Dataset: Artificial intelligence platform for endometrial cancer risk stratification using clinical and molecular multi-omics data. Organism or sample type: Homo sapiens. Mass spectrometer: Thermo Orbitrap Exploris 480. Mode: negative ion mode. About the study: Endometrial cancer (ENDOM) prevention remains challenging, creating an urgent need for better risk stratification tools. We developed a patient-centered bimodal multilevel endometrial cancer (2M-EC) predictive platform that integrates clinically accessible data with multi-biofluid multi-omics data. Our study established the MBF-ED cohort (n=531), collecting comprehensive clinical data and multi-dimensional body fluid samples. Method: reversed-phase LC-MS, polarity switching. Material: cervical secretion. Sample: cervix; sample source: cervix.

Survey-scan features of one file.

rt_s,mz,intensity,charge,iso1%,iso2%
485,243.953,6.7e5,-,-,-
485,401.898,4.8e5,-,-,-
485,355.195,4.7e5,-,-,-
486,276.160,5.6e5,-,-,-
486,231.943,4.3e5,-,-,-
486,299.223,4.0e5,-,-,-
486,335.153,3.4e5,-,-,-
486,267.196,3.3e5,-,-,-
487,149.010,1.5e6,-,-,-
487,166.040,5.9e5,-,-,-
488,581.321,1.0e6,-,-,-
488,311.132,4.9e5,-,-,-
488,324.254,4.4e5,-,-,-
488,473.231,3.6e5,-,-,-
488,197.155,1.3e6,1,19,-
488,570.341,6.8e5,1,27,-
488,295.122,4.6e5,-,-,-
488,279.091,4.2e5,-,-,-
488,100.936,3.9e5,-,-,-
488,496.304,3.6e5,-,-,-
489,511.375,6.3e5,1,20,-
490,337.133,2.6e6,1,23,10
490,605.321,8.6e5,-,-,-
490,588.330,7.4e5,-,-,-
490,630.341,7.1e5,1,27,-
490,606.281,5.4e5,-,-,-
490,327.233,5.4e5,-,-,-
490,684.349,4.8e5,-,-,-
490,556.303,4.7e5,-,-,-
490,578.302,3.4e5,-,-,-
490,121.029,3.3e6,-,-,-
490,101.934,2.7e6,-,-,-
490,303.233,2.4e6,-,-,-
490,234.150,1.2e6,-,-,-
490,301.217,1.1e6,1,16,-
490,478.258,7.0e5,-,-,-
490,401.231,5.9e5,-,-,-
490,609.256,5.0e5,-,-,-
490,637.250,4.6e5,-,-,-
490,404.205,4.5e5,-,-,-
